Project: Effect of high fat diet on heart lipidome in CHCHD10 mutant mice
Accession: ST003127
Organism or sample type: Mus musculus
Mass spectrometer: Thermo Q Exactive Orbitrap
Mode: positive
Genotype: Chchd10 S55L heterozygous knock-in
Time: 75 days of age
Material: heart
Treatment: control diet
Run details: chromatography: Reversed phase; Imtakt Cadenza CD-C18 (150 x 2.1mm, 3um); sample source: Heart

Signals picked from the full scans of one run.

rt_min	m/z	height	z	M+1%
17.93	916.5993	2.6e6	-	-
17.93	341.3044	5.1e5	-	-
17.97	625.5187	2.7e6	-	-
17.97	666.5081	1.4e6	-	-
17.99	536.1646	3.4e6	1	39
17.99	873.5567	2.2e6	-	-
17.99	800.5558	1.7e6	-	-
18.01	911.5639	2.3e6	-	-
18.01	388.3410	6.3e5	-	-
18.03	577.5186	5.4e6	1	39
18.03	551.6314	4.3e6	-	-
18.03	570.5473	3.1e6	1	37
18.03	788.5152	1.9e6	-	-
18.03	651.5330	1.9e6	-	-
18.03	745.5439	1.5e6	-	-
18.03	765.5261	1.3e6	-	-
18.03	601.5180	1.2e6	-	-
18.05	710.5591	6.1e6	-	-
18.07	814.5333	2.7e6	-	-
18.07	733.5472	2.6e6	-	-
18.07	372.3183	9.5e5	-	-
18.09	780.5905	2.5e6	1	42
18.09	832.5859	1.6e6	-	-
18.09	791.5750	1.4e6	-	-
18.09	874.5576	9.1e5	-	-
18.09	746.5672	9.1e5	-	-
18.09	552.6350	8.3e5	-	-
18.09	770.5100	8.1e5	-	-
18.11	718.5373	3.9e6	1	47
18.11	627.5327	2.7e6	1	42
18.11	730.5397	1.6e6	-	-
18.11	807.5703	1.4e6	-	-
18.12	806.6048	3.7e6	1	67
18.12	603.5348	1.7e6	1	37
18.12	547.3985	9.5e5	-	-
18.14	508.5812	5.6e6	1	37
18.14	762.5378	3.7e6	1	64
18.14	849.6177	1.9e6	-	-
18.14	484.2810	1.3e6	-	-
18.14	502.2926	1.1e6	-	-
18.16	780.5526	3.2e6	1	56
18.16	583.5080	2.7e6	1	48
18.16	863.6327	2.5e6	-	-
18.16	674.5124	1.9e6	-	-
18.18	772.5248	6.5e6	1	40
18.20	745.5594	7.3e5	-	-
18.20	782.6020	7.3e5	-	-
18.22	824.6097	3.3e6	1	39
18.22	609.5237	1.8e6	-	-
18.24	864.5719	4.0e6	-	-
18.26	798.5423	4.1e6	-	-
18.28	761.4946	4.4e6	-	-
18.28	778.5643	2.7e6	-	-
18.30	530.5408	2.9e6	-	-
18.32	512.5305	3.8e6	-	-
18.34	780.5880	2.6e6	-	-
18.35	848.5556	2.7e6	-	-
18.37	786.6745	3.7e6	-	-
18.41	811.5005	5.8e6	-	-
18.41	840.6262	2.8e6	-	-
18.43	862.6304	5.1e6	-	-
18.45	891.5943	1.0e6	-	-
18.47	806.5670	3.0e6	-	-
18.49	783.6375	5.6e6	1	75
18.49	383.3302	6.4e5	-	-
18.51	770.6052	5.4e6	1	55
18.51	893.6721	5.0e6	1	61
18.51	830.5068	2.6e6	-	-
18.51	369.3513	2.5e6	-	-
18.51	863.6332	2.2e6	-	-
18.51	822.6266	1.7e6	-	-
18.51	654.5661	1.5e6	-	-
18.53	632.5230	2.5e6	-	-
18.54	815.6186	4.4e6	-	-
18.54	879.6565	2.1e6	-	-
18.54	656.5238	1.8e6	-	-
18.58	809.6491	3.6e6	-	-
18.58	631.5656	3.1e6	-	-
18.66	787.1848	3.3e6	-	-
18.66	787.7427	3.2e6	-	-
18.70	651.5060	1.7e6	-	-
18.72	791.6162	4.0e6	-	-
18.72	768.5872	2.9e6	-	-
18.72	798.0876	1.7e6	-	-
18.76	728.5557	3.9e6	-	-
18.76	802.5717	2.9e6	-	-
18.76	816.5736	1.9e6	-	-
18.77	824.5543	5.6e6	1	50
18.77	702.5451	2.7e6	-	-
18.77	764.5600	2.0e6	-	-
18.77	779.5735	1.5e6	-	-
18.79	772.5238	2.8e6	1	49
18.79	759.5735	2.3e6	-	-
18.79	531.5475	1.1e6	-	-
18.81	740.5217	2.6e6	-	-
18.81	756.5494	2.3e6	-	-
18.81	785.5866	2.1e6	-	-
18.83	732.6084	5.4e6	-	-
18.83	809.6489	4.4e6	-	-
18.83	783.5728	2.4e6	-	-
